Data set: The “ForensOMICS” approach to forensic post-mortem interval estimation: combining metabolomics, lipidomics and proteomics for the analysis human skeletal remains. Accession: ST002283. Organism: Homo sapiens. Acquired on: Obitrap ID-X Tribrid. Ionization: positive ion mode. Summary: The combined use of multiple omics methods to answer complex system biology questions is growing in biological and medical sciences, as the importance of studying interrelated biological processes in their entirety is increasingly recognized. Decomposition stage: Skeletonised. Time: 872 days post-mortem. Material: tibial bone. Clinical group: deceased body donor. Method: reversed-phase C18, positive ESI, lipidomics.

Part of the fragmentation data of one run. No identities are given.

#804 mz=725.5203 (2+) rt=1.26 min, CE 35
m/z (Th) & I \\
133.0856 & 100 \\
173.4599 & 51 \\
177.1119 & 49 \\
221.1382 & 25 \\
341.3417 & 15 \\
385.3683 & 15 \\
725.5198 & 14 \\
199.1249 & 12 \\
175.0963 & 11 \\
397.2421 & 11 \\
1125.8351 & 10 \\
265.1642 & 10 \\
960.5894 & 9 \\
717.5071 & 9 \\
131.0701 & 9 \\
353.2169 & 9 \\
1080.7954 & 9 \\
161.1170 & 9 \\

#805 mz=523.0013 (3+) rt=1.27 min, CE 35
m/z (Th) & I \\
173.4600 & 100 \\
133.0858 & 78 \\
177.1118 & 61 \\
221.1385 & 20 \\
265.1643 & 13 \\
1361.7836 & 13 \\
1293.8978 & 12 \\
210.3576 & 12 \\
283.1746 & 12 \\
243.1499 & 12 \\
466.8916 & 12 \\
272.3146 & 12 \\
159.8791 & 11 \\
402.5316 & 11 \\
199.1246 & 11 \\
292.7040 & 11 \\
273.8540 & 10 \\
339.4809 & 10 \\

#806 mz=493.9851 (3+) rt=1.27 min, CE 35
m/z (Th) & I \\
173.4561 & 100 \\
133.0857 & 84 \\
177.1119 & 56 \\
173.4656 & 48 \\
243.1515 & 30 \\
935.3347 & 16 \\
213.5546 & 15 \\
426.8497 & 14 \\
944.8192 & 14 \\
226.7557 & 13 \\
429.5994 & 13 \\
476.3802 & 12 \\
228.1540 & 12 \\
221.1390 & 12 \\
216.8520 & 12 \\
162.1955 & 11 \\
152.7823 & 11 \\
130.8507 & 10 \\

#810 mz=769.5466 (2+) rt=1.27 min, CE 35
m/z (Th) & I \\
133.0857 & 100 \\
173.4604 & 72 \\
177.1120 & 49 \\
221.1383 & 27 \\
769.5452 & 21 \\
341.3412 & 18 \\
309.1905 & 11 \\
1124.8210 & 11 \\
715.1152 & 11 \\
1049.6548 & 10 \\
353.2177 & 9 \\
397.2421 & 9 \\
680.9686 & 8 \\
1213.8829 & 8 \\
1301.9297 & 8 \\
1256.9049 & 8 \\
916.5717 & 8 \\
961.6076 & 8 \\

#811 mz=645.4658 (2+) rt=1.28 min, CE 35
m/z (Th) & I \\
133.0856 & 100 \\
177.1119 & 58 \\
173.4577 & 50 \\
221.1381 & 23 \\
117.0908 & 18 \\
134.0890 & 13 \\
199.1247 & 12 \\
637.4524 & 11 \\
1053.7733 & 11 \\
1097.7937 & 11 \\
313.3096 & 10 \\
353.2176 & 8 \\
243.6534 & 8 \\
965.7150 & 8 \\
1009.7396 & 8 \\
178.1150 & 8 \\
306.8516 & 8 \\
357.3369 & 8 \\

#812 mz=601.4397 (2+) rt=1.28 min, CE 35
m/z (Th) & I \\
133.0857 & 100 \\
173.4592 & 89 \\
177.1119 & 43 \\
221.1381 & 31 \\
921.6914 & 13 \\
199.1249 & 13 \\
117.0908 & 12 \\
134.0888 & 9 \\
1171.9056 & 9 \\
313.3107 & 9 \\
741.4638 & 9 \\
283.1754 & 8 \\
243.6526 & 8 \\
210.0456 & 8 \\
178.1149 & 8 \\
768.4634 & 8 \\
965.7166 & 7 \\
416.4561 & 7 \\

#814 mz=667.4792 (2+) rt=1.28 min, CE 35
m/z (Th) & I \\
133.0857 & 100 \\
177.1119 & 65 \\
173.4627 & 56 \\
147.3552 & 30 \\
1098.7952 & 18 \\
147.3657 & 16 \\
283.1751 & 16 \\
134.0894 & 15 \\
669.4193 & 14 \\
199.1247 & 14 \\
147.3743 & 14 \\
147.3351 & 13 \\
147.3455 & 12 \\
805.5817 & 12 \\
173.4536 & 12 \\
256.6901 & 11 \\
218.0898 & 11 \\
357.3359 & 10 \\

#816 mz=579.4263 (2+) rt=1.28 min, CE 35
m/z (Th) & I \\
133.0857 & 100 \\
173.4586 & 72 \\
177.1119 & 56 \\
221.1381 & 31 \\
357.3372 & 16 \\
117.0909 & 14 \\
313.3101 & 13 \\
283.1751 & 12 \\
441.2681 & 12 \\
920.6852 & 11 \\
964.7178 & 11 \\
723.4399 & 10 \\
571.4120 & 10 \\
635.3895 & 9 \\
309.1902 & 9 \\
265.1640 & 9 \\
740.4628 & 8 \\
412.2834 & 8 \\

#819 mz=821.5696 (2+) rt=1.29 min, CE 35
m/z (Th) & I \\
173.4567 & 100 \\
177.1118 & 74 \\
221.1375 & 33 \\
173.4660 & 27 \\
313.3102 & 22 \\
1361.9441 & 16 \\
1291.8881 & 16 \\
637.3901 & 15 \\
227.7189 & 14 \\
287.1615 & 14 \\
550.4276 & 14 \\
180.4505 & 14 \\
277.8882 & 14 \\
550.8433 & 13 \\
165.6632 & 12 \\

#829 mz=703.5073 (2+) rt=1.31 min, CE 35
m/z (Th) & I \\
173.4603 & 100 \\
133.0857 & 80 \\
177.1117 & 31 \\
341.3429 & 12 \\
199.1246 & 10 \\
193.5797 & 10 \\
1080.7910 & 10 \\
673.1741 & 9 \\
221.1382 & 9 \\
566.9489 & 9 \\
485.1750 & 8 \\
315.5479 & 8 \\
236.6705 & 8 \\
233.2131 & 7 \\
182.7944 & 7 \\
149.6110 & 7 \\
160.8128 & 7 \\
252.2716 & 7 \\

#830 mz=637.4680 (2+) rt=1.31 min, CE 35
m/z (Th) & I \\
173.4571 & 100 \\
133.0857 & 83 \\
177.1116 & 45 \\
221.1383 & 43 \\
173.4661 & 18 \\
385.3703 & 18 \\
1037.7653 & 15 \\
992.7405 & 15 \\
629.4563 & 15 \\
341.3401 & 14 \\
117.0905 & 13 \\
243.1503 & 13 \\
784.4890 & 12 \\
290.2326 & 11 \\
311.6089 & 11 \\
930.1610 & 11 \\
959.7386 & 11 \\
224.0339 & 10 \\

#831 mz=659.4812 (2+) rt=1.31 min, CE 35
m/z (Th) & I \\
173.4564 & 100 \\
133.0855 & 65 \\
177.1119 & 60 \\
173.4657 & 38 \\
221.1376 & 32 \\
1036.7760 & 17 \\
642.4868 & 15 \\
117.0909 & 14 \\
199.1248 & 13 \\
1169.8597 & 13 \\
545.4708 & 12 \\
294.6612 & 12 \\
651.4666 & 12 \\
598.9166 & 11 \\
302.1250 & 11 \\
180.0178 & 10 \\
299.2485 & 10 \\
177.3763 & 10 \\

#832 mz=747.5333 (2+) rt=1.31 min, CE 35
m/z (Th) & I \\
173.4565 & 100 \\
133.0857 & 89 \\
173.4657 & 34 \\
177.1118 & 33 \\
221.1379 & 24 \\
341.3427 & 21 \\
774.7616 & 19 \\
491.1883 & 16 \\
397.2426 & 14 \\
201.0564 & 14 \\
212.9600 & 14 \\
684.5815 & 14 \\
128.4930 & 11 \\

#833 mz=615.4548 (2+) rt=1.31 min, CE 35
m/z (Th) & I \\
133.0857 & 100 \\
173.4608 & 79 \\
177.1120 & 36 \\
147.3622 & 24 \\
147.3534 & 23 \\
147.3432 & 21 \\
480.8042 & 17 \\
117.0904 & 14 \\
147.3727 & 14 \\
270.7588 & 14 \\
341.3413 & 13 \\
685.5447 & 13 \\
214.4167 & 12 \\
327.7213 & 12 \\
267.7531 & 12 \\
175.0964 & 11 \\
388.1961 & 11 \\
294.8897 & 11 \\

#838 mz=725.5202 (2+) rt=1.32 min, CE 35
m/z (Th) & I \\
133.0856 & 100 \\
173.4602 & 81 \\
177.1119 & 61 \\
221.1381 & 28 \\
353.2166 & 13 \\
725.5198 & 11 \\
590.8737 & 11 \\
385.3673 & 11 \\
954.6809 & 10 \\
199.1248 & 9 \\
131.0703 & 9 \\
255.2185 & 9 \\
153.6238 & 9 \\
219.1231 & 8 \\
260.3316 & 8 \\
130.0618 & 8 \\
190.3237 & 8 \\
252.0202 & 8 \\

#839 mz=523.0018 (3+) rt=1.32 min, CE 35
m/z (Th) & I \\
133.0857 & 100 \\
173.4614 & 82 \\
177.1120 & 52 \\
221.1382 & 45 \\
147.3597 & 32 \\
147.3490 & 24 \\
147.3783 & 15 \\
147.3701 & 15 \\
1327.3661 & 15 \\
1524.4651 & 14 \\
271.9830 & 13 \\
1299.2478 & 13 \\
285.0007 & 12 \\
282.9664 & 12 \\
211.2474 & 12 \\
631.9138 & 12 \\
311.2528 & 11 \\
175.0961 & 11 \\

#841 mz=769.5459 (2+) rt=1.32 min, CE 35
m/z (Th) & I \\
133.0858 & 100 \\
173.4639 & 76 \\
177.1120 & 52 \\
173.4544 & 41 \\
221.1380 & 32 \\
385.3692 & 23 \\
897.0536 & 23 \\
344.2267 & 15 \\
1421.1722 & 13 \\
295.9556 & 13 \\
367.0207 & 12 \\
341.3426 & 12 \\
203.2570 & 12 \\
391.8954 & 12 \\
205.7365 & 12 \\
134.9899 & 11 \\
131.0701 & 11 \\
413.7460 & 11 \\

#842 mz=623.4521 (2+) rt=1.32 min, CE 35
m/z (Th) & I \\
173.4560 & 100 \\
133.0856 & 60 \\
173.4652 & 58 \\
177.1120 & 26 \\
909.9955 & 16 \\
721.6790 & 16 \\
497.7614 & 16 \\
178.1152 & 14 \\
444.4727 & 14 \\
353.7074 & 14 \\
257.6253 & 12 \\
219.2843 & 12 \\
146.4468 & 12 \\
146.6805 & 12 \\
157.9798 & 12 \\
201.0829 & 11 \\
153.1533 & 11 \\
141.1317 & 11 \\

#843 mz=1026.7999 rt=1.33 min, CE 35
m/z (Th) & I \\
133.0857 & 100 \\
177.1123 & 37 \\
764.4858 & 29 \\
785.8107 & 25 \\
624.0252 & 24 \\
911.3972 & 23 \\
881.9744 & 23 \\
499.6545 & 22 \\
860.1085 & 22 \\
199.1246 & 22 \\
752.4316 & 22 \\
102.0674 & 21 \\

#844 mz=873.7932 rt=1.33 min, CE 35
m/z (Th) & I \\
133.0856 & 100 \\
177.1116 & 62 \\
863.7620 & 54 \\
634.9968 & 46 \\
436.2112 & 45 \\
382.8887 & 45 \\
794.5181 & 44 \\
226.7586 & 40 \\
181.8677 & 35 \\
94.0010 & 25 \\
99.8973 & 25 \\

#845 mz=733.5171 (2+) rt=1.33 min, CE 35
m/z (Th) & I \\
133.0857 & 100 \\
173.4626 & 89 \\
177.1120 & 67 \\
147.3544 & 42 \\
147.3644 & 26 \\
134.0891 & 21 \\
178.1154 & 20 \\
147.3847 & 18 \\
147.3351 & 18 \\
1142.8201 & 17 \\
355.3250 & 16 \\
503.0775 & 15 \\
470.0653 & 15 \\
147.3454 & 14 \\
615.7480 & 14 \\
302.6765 & 14 \\
272.6280 & 14 \\
206.8138 & 14 \\

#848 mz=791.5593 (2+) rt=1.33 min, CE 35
m/z (Th) & I \\
173.4586 & 100 \\
133.0855 & 48 \\
177.1119 & 24 \\
221.1377 & 16 \\
647.3626 & 9 \\
935.9424 & 9 \\
173.5582 & 8 \\
684.5626 & 8 \\
760.5566 & 8 \\
194.3187 & 8 \\
341.3409 & 8 \\
366.5567 & 7 \\
428.2426 & 7 \\
569.6989 & 7 \\
165.3443 & 7 \\
240.0345 & 7 \\
386.3737 & 7 \\
165.0226 & 6 \\

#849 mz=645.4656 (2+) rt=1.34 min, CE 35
m/z (Th) & I \\
173.4622 & 100 \\
133.0856 & 84 \\
177.1119 & 41 \\
221.1381 & 28 \\
173.4530 & 17 \\
199.1246 & 17 \\
313.3105 & 14 \\
117.0907 & 10 \\
396.9007 & 10 \\
290.1794 & 10 \\
829.5199 & 10 \\
932.8424 & 10 \\
936.4724 & 9 \\
740.4703 & 9 \\
627.0084 & 9 \\
714.0878 & 9 \\
828.5130 & 9 \\
305.6733 & 9 \\

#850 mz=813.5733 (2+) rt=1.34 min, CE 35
m/z (Th) & I \\
173.4622 & 100 \\
177.1120 & 41 \\
221.1385 & 27 \\
813.5681 & 14 \\
397.2444 & 12 \\
815.8992 & 12 \\
221.6405 & 11 \\
1603.8680 & 11 \\
703.9492 & 10 \\
345.8281 & 10 \\
312.3611 & 10 \\
195.9307 & 10 \\
260.2535 & 9 \\
217.9357 & 9 \\
155.2880 & 9 \\
177.2489 & 9 \\
175.0961 & 9 \\
200.7682 & 9 \\

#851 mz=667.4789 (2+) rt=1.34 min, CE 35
m/z (Th) & I \\
133.0857 & 100 \\
173.4560 & 85 \\
177.1119 & 56 \\
173.4655 & 44 \\
199.1256 & 23 \\
313.3096 & 20 \\
357.3355 & 17 \\
221.1380 & 16 \\
1096.7930 & 16 \\
1081.3473 & 15 \\
1052.7678 & 14 \\
1205.1592 & 12 \\
1315.2322 & 12 \\
659.4667 & 12 \\
1051.2948 & 12 \\
916.5723 & 11 \\
547.3372 & 11 \\
758.7631 & 11 \\

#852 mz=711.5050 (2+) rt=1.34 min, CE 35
m/z (Th) & I \\
133.0857 & 100 \\
177.1119 & 59 \\
173.4603 & 57 \\
147.3543 & 24 \\
221.1383 & 19 \\
199.1248 & 14 \\
353.2166 & 13 \\
309.1903 & 13 \\
147.3653 & 13 \\
265.1647 & 13 \\
147.3347 & 13 \\
313.3089 & 11 \\
147.3754 & 11 \\
711.5062 & 11 \\
702.9994 & 10 \\
1228.8650 & 10 \\
1141.8252 & 10 \\
828.5166 & 9 \\

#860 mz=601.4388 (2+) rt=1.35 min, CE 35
m/z (Th) & I \\
173.4629 & 100 \\
133.0858 & 42 \\
173.4534 & 30 \\
221.1382 & 20 \\
177.1118 & 19 \\
402.9656 & 13 \\
722.3544 & 11 \\
328.9290 & 11 \\
164.9434 & 11 \\
945.6125 & 11 \\
311.4427 & 10 \\
448.0749 & 10 \\
207.5251 & 10 \\
156.2245 & 9 \\
122.5869 & 9 \\
131.5190 & 8 \\
117.0912 & 8 \\
131.7006 & 8 \\

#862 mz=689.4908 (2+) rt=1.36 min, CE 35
m/z (Th) & I \\
173.4611 & 100 \\
133.0856 & 80 \\
177.1118 & 48 \\
221.1375 & 15 \\
479.1021 & 12 \\
265.1647 & 12 \\
207.6382 & 11 \\
313.3105 & 11 \\
253.3714 & 11 \\
513.9908 & 11 \\
986.7620 & 11 \\
528.8398 & 11 \\
644.6462 & 11 \\
857.3018 & 10 \\
131.0702 & 10 \\
817.1081 & 10 \\
301.7778 & 9 \\
468.1278 & 9 \\

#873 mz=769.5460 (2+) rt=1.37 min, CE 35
m/z (Th) & I \\
133.0857 & 100 \\
173.4630 & 77 \\
177.1120 & 59 \\
221.1382 & 25 \\
385.3683 & 19 \\
173.4538 & 19 \\
199.1251 & 16 \\
229.6518 & 16 \\
769.5449 & 16 \\
397.2429 & 14 \\
761.5330 & 14 \\
353.2166 & 13 \\
1092.6781 & 13 \\
1004.6143 & 12 \\
341.3411 & 11 \\
1081.7974 & 11 \\
1345.9518 & 11 \\
1344.9523 & 11 \\

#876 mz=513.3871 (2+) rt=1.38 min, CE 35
m/z (Th) & I \\
133.0857 & 100 \\
173.4568 & 58 \\
177.1118 & 39 \\
147.3598 & 33 \\
384.7372 & 24 \\
221.1382 & 23 \\
173.4658 & 22 \\
178.1156 & 17 \\
147.3498 & 16 \\
147.3693 & 15 \\
199.1248 & 15 \\
653.4124 & 13 \\
684.1255 & 13 \\
243.1512 & 13 \\
186.1181 & 12 \\
177.6136 & 12 \\
909.2188 & 12 \\
351.1079 & 11 \\
